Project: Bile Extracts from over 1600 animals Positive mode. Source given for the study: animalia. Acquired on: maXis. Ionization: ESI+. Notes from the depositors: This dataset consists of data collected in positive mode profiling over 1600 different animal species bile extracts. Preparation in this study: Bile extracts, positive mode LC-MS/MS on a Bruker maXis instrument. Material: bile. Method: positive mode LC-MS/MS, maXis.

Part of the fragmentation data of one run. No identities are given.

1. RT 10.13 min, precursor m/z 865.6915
1) 865.692   100
2) 317.206   35
3) 318.212   11
4) 226.955   6
5) 637.475   5
6) 583.421   4
7) 611.443   4
8) 610.447   3
9) 277.217   3
10) 583.363   3

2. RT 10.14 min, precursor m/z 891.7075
1) 891.708   100
2) 317.195   21
3) 226.955   21
4) 887.718   17
5) 888.704   17
6) 889.725   12
7) 265.255   11
8) 889.674   10
9) 319.226   8
10) 337.177   8

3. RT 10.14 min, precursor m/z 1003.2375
1) 1003.250   100
2) 226.953   48
3) 999.796   20
4) 1000.793   18
5) 158.971   15
6) 999.744   15
7) 355.071   14
8) 226.926   13
9) 299.060   11
10) 566.905   11

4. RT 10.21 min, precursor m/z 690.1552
1) 690.158   100
2) 361.024   9
3) 686.432   6
4) 432.086   6
5) 431.089   5
6) 360.025   5
7) 241.091   5
8) 167.057   4
9) 240.096   4
10) 216.927   4

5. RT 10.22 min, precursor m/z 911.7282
1) 911.724   100
2) 909.719   76
3) 333.205   28
4) 335.216   24
5) 226.954   22
6) 337.231   16
7) 630.484   14
8) 842.656   13
9) 627.442   11
10) 657.486   10

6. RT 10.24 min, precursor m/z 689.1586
1) 689.158   100
2) 361.027   13
3) 359.026   8
4) 360.027   7
5) 225.044   6
6) 239.095   5
7) 167.060   5
8) 357.070   5
9) 686.440   5
10) 362.025   4

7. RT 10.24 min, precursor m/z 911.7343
1) 911.737   100
2) 909.671   47
3) 909.722   46
4) 226.957   29
5) 335.225   22
6) 333.205   14
7) 841.699   12
8) 909.569   11
9) 200.949   10
10) 337.241   10

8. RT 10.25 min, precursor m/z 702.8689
1) 226.953   100
2) 158.968   26
3) 294.952   12
4) 362.924   8
5) 158.930   5
6) 226.906   5
7) 230.980   5
8) 430.912   4
9) 315.201   4
10) 135.007   4

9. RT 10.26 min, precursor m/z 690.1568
1) 690.153   100
2) 361.026   11
3) 362.026   10
4) 360.027   8
5) 686.438   7
6) 687.450   7
7) 359.026   6
8) 167.058   6
9) 226.949   6
10) 240.097   5

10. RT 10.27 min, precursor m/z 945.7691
1) 945.764   100
2) 943.758   95
3) 367.241   34
4) 943.644   19
5) 942.753   18
6) 941.730   17
7) 368.247   13
8) 365.230   9
9) 689.519   9
10) 661.464   9

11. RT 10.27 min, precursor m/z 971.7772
1) 971.785   100
2) 969.768   90
3) 226.950   36
4) 367.252   22
5) 968.769   22
6) 969.677   22
7) 362.928   17
8) 967.764   14
9) 687.510   13
10) 430.907   11

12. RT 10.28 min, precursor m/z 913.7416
1) 913.743   100
2) 226.951   74
3) 911.724   68
4) 910.727   55
5) 158.971   32
6) 333.196   27
7) 909.706   23
8) 337.238   19
9) 335.225   18
10) 909.638   15

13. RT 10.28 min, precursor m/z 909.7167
1) 909.713   100
2) 226.952   59
3) 333.205   39
4) 362.927   24
5) 840.674   19
6) 337.238   19
7) 294.942   17
8) 430.913   17
9) 334.204   16
10) 839.681   15

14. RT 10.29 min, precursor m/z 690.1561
1) 690.150   100
2) 226.951   17
3) 361.029   16
4) 225.041   14
5) 240.098   14
6) 687.451   12
7) 239.099   12
8) 359.032   12
9) 362.017   12
10) 167.057   10

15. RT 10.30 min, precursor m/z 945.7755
1) 945.765   100
2) 943.754   58
3) 367.241   30
4) 941.739   10
5) 942.715   9
6) 661.498   8
7) 689.533   6
8) 943.603   5
9) 662.503   5
10) 687.525   5

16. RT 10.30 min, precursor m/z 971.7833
1) 971.783   100
2) 969.760   84
3) 367.247   31
4) 226.954   29
5) 430.908   19
6) 687.511   19
7) 362.924   14
8) 968.765   14
9) 967.766   12
10) 968.707   10

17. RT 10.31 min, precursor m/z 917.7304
1) 917.735   100
2) 915.734   53
3) 226.952   50
4) 914.748   36
5) 158.966   28
6) 914.708   23
7) 913.760   19
8) 914.631   17
9) 365.233   17
10) 915.675   16

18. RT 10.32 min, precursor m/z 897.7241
1) 897.724   100
2) 349.232   22
3) 226.954   14
4) 895.675   13
5) 894.698   12
6) 893.715   11
7) 350.244   11
8) 615.474   11
9) 643.492   10
10) 158.968   8

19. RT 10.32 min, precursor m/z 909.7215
1) 909.717   100
2) 226.954   52
3) 333.202   23
4) 335.225   15
5) 362.931   13
6) 841.683   12
7) 653.475   10
8) 907.669   9
9) 629.437   8
10) 629.485   8

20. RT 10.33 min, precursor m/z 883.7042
1) 883.707   100
2) 333.197   29
3) 881.688   23
4) 880.700   21
5) 627.451   16
6) 270.982   14
7) 226.935   14
8) 880.648   12
9) 335.218   11
10) 334.215   10

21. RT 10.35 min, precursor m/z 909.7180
1) 909.717   100
2) 226.952   55
3) 333.195   29
4) 653.487   19
5) 627.461   14
6) 430.894   14
7) 335.213   13
8) 907.706   11
9) 906.737   11
10) 158.967   10

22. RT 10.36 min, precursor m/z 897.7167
1) 897.721   100
2) 349.235   26
3) 226.952   24
4) 895.732   17
5) 894.692   11
6) 352.891   9
7) 893.696   9
8) 350.242   9
9) 639.475   8
10) 318.208   7

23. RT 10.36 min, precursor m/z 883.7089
1) 883.698   100
2) 333.205   30
3) 881.714   25
4) 880.706   21
5) 335.223   12
6) 226.955   11
7) 817.642   10
8) 270.979   9
9) 336.924   9
10) 631.490   8

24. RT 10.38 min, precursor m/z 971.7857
1) 971.783   100
2) 969.767   56
3) 367.247   14
4) 969.673   12
5) 687.522   9
6) 226.954   7
7) 968.745   6
8) 365.224   6
9) 362.925   6
10) 688.516   5

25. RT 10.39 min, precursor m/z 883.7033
1) 883.703   100
2) 881.709   32
3) 333.197   29
4) 881.651   14
5) 817.670   13
6) 880.706   13
7) 627.452   11
8) 270.981   10
9) 330.175   9
10) 815.664   9

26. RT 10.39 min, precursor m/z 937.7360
1) 937.748   100
2) 935.734   86
3) 226.955   28
4) 653.484   16
5) 333.200   16
6) 294.942   13
7) 934.738   12
8) 362.924   10
9) 933.711   9
10) 935.536   9

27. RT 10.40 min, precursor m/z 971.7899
1) 971.793   100
2) 969.770   54
3) 367.245   16
4) 226.952   10
5) 687.509   9
6) 689.518   7
7) 365.216   4
8) 362.921   4
9) 430.912   4
10) 397.250   3

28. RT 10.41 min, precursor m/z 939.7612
1) 939.749   100
2) 937.744   94
3) 226.953   51
4) 936.722   41
5) 937.687   37
6) 365.235   35
7) 337.244   25
8) 335.218   24
9) 935.716   22
10) 367.256   20

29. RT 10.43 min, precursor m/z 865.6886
1) 865.682   100
2) 317.207   49
3) 637.460   12
4) 611.398   11
5) 226.958   9
6) 158.967   9
7) 583.440   9
8) 585.435   8
9) 317.164   7
10) 611.447   7

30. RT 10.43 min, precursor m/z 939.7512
1) 937.740   100
2) 936.735   42
3) 365.231   40
4) 935.722   30
5) 367.236   26
6) 226.950   24
7) 430.921   19
8) 936.676   18
9) 687.516   17
10) 621.483   16

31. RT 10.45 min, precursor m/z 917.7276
1) 917.726   100
2) 915.755   30
3) 913.737   26
4) 915.719   25
5) 226.956   24
6) 914.753   20
7) 661.511   15
8) 367.243   13
9) 915.665   13
10) 158.960   11

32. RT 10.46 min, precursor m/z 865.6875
1) 865.685   100
2) 317.207   28
3) 862.693   9
4) 317.153   7
5) 226.936   7
6) 862.640   7
7) 563.451   7
8) 863.618   6
9) 319.219   6
10) 528.841   6

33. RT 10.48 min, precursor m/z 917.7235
1) 917.719   100
2) 915.763   37
3) 317.210   28
4) 914.727   25
5) 915.707   24
6) 913.738   24
7) 226.947   16
8) 367.243   14
9) 637.487   10
10) 659.491   9

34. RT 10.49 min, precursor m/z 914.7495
1) 914.757   100
2) 911.726   69
3) 912.719   61
4) 910.722   40
5) 226.956   39
6) 317.205   38
7) 337.229   30
8) 333.195   29
9) 637.468   26
10) 910.637   25

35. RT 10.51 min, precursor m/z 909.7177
1) 909.718   100
2) 226.954   55
3) 333.205   29
4) 362.925   20
5) 907.713   20
6) 430.913   19
7) 843.713   17
8) 335.211   16
9) 334.198   15
10) 844.699   12

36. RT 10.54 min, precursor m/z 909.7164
1) 909.713   100
2) 226.953   70
3) 907.710   33
4) 333.197   30
5) 843.706   28
6) 844.712   26
7) 335.218   24
8) 362.924   23
9) 430.918   18
10) 906.716   16

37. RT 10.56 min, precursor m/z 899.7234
1) 897.717   100
2) 351.245   27
3) 226.950   18
4) 349.235   18
5) 641.478   17
6) 352.250   12
7) 615.465   11
8) 216.920   10
9) 350.236   10
10) 896.681   10

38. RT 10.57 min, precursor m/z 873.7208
1) 873.720   100
2) 870.726   39
3) 226.955   39
4) 871.711   37
5) 871.668   37
6) 351.250   22
7) 869.713   20
8) 158.965   19
9) 349.238   19
10) 870.683   18

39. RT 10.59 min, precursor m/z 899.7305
1) 899.734   100
2) 897.714   59
3) 349.234   25
4) 351.248   18
5) 226.956   17
6) 351.211   11
7) 617.463   11
8) 895.731   11
9) 669.506   7
10) 297.160   7

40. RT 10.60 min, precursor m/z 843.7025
1) 843.695   100
2) 841.680   39
3) 200.956   16
4) 839.673   10
5) 841.537   9
6) 226.954   9
7) 559.417   9
8) 587.441   8
9) 840.685   8
10) 322.238   7

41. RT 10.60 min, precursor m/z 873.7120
1) 873.717   100
2) 871.704   41
3) 870.723   26
4) 226.950   23
5) 869.706   20
6) 351.241   17
7) 349.240   16
8) 617.468   11
9) 270.979   10
10) 870.611   8

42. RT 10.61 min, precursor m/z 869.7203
1) 869.718   100
2) 226.955   34
3) 867.710   31
4) 226.917   20
5) 865.686   18
6) 866.699   15
7) 321.235   12
8) 615.497   12
9) 589.480   12
10) 571.472   8

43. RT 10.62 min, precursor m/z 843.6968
1) 843.700   100
2) 841.694   29
3) 321.239   13
4) 841.622   10
5) 561.424   10
6) 840.678   9
7) 226.957   9
8) 225.106   9
9) 319.224   8
10) 839.691   8

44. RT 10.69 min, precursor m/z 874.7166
1) 874.717   100
2) 871.698   47
3) 351.248   32
4) 872.731   29
5) 872.667   26
6) 870.733   25
7) 870.693   23
8) 226.951   21
9) 349.231   18
10) 617.484   14

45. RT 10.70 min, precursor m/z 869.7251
1) 869.721   100
2) 867.712   26
3) 226.953   17
4) 321.248   11
5) 866.690   10
6) 867.634   9
7) 587.461   8
8) 351.249   8
9) 349.220   6
10) 317.206   5

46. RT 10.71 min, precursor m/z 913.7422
1) 913.749   100
2) 911.722   76
3) 843.706   32
4) 910.731   30
5) 909.741   21
6) 844.704   17
7) 335.224   17
8) 333.201   14
9) 845.685   14
10) 909.678   12

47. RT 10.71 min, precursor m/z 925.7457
1) 925.755   100
2) 923.735   45
3) 226.957   23
4) 349.232   20
5) 923.644   17
6) 351.228   14
7) 643.500   14
8) 200.956   10
9) 671.511   9
10) 362.900   8

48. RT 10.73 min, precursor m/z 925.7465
1) 925.735   100
2) 923.740   64
3) 351.249   28
4) 226.955   21
5) 349.237   16
6) 352.251   13
7) 158.960   11
8) 669.507   9
9) 671.516   7
10) 923.561   7

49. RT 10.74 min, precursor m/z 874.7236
1) 874.716   100
2) 872.723   38
3) 871.715   36
4) 351.250   36
5) 870.717   35
6) 617.462   16
7) 645.495   16
8) 226.944   15
9) 323.217   15
10) 618.469   13

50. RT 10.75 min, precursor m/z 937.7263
1) 869.726   100
2) 935.721   47
3) 937.715   34
4) 870.711   29
5) 226.955   28
6) 333.209   21
7) 653.470   20
8) 337.237   16
9) 934.723   14
10) 933.739   13

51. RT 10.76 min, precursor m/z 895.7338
1) 895.738   100
2) 893.717   27
3) 349.245   19
4) 226.951   16
5) 893.643   14
6) 319.206   14
7) 671.513   12
8) 321.245   12
9) 351.249   12
10) 617.497   11

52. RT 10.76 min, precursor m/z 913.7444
1) 913.743   100
2) 911.729   74
3) 843.698   38
4) 844.699   26
5) 333.201   25
6) 335.220   25
7) 909.703   23
8) 337.234   16
9) 910.708   16
10) 845.704   16

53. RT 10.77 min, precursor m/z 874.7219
1) 874.722   100
2) 351.247   44
3) 870.713   44
4) 871.709   41
5) 872.701   28
6) 872.743   27
7) 617.461   24
8) 226.954   12
9) 618.481   12
10) 645.503   10

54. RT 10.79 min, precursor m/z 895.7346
1) 895.743   100
2) 351.255   16
3) 226.956   15
4) 643.500   12
5) 892.711   11
6) 893.700   11
7) 321.213   10
8) 575.510   10
9) 322.243   10
10) 613.491   9

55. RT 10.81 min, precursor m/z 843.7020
1) 843.702   100
2) 841.679   31
3) 321.237   13
4) 319.223   9
5) 587.461   7
6) 615.489   7
7) 226.957   7
8) 322.236   6
9) 507.362   5
10) 840.698   5

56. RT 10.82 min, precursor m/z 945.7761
1) 945.769   100
2) 943.757   51
3) 367.245   22
4) 941.758   15
5) 942.779   12
6) 226.954   9
7) 365.219   8
8) 943.623   7
9) 200.953   6
10) 942.653   6

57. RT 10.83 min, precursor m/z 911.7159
1) 911.727   100
2) 843.693   65
3) 909.718   38
4) 844.710   29
5) 845.704   25
6) 335.221   24
7) 841.691   23
8) 907.699   21
9) 908.708   18
10) 226.947   15

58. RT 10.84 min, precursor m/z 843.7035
1) 843.709   100
2) 841.681   35
3) 321.236   12
4) 319.220   11
5) 615.497   10
6) 587.443   8
7) 585.447   7
8) 559.431   6
9) 320.231   6
10) 507.376   5

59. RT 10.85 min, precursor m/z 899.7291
1) 899.724   100
2) 896.743   25
3) 351.249   25
4) 897.736   19
5) 895.726   17
6) 895.669   10
7) 617.476   8
8) 617.441   8
9) 671.513   6
10) 323.217   6

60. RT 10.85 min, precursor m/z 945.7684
1) 945.764   100
2) 943.764   76
3) 367.242   29
4) 941.783   28
5) 942.779   24
6) 226.955   24
7) 365.231   20
8) 661.509   10
9) 660.529   10
10) 270.974   8
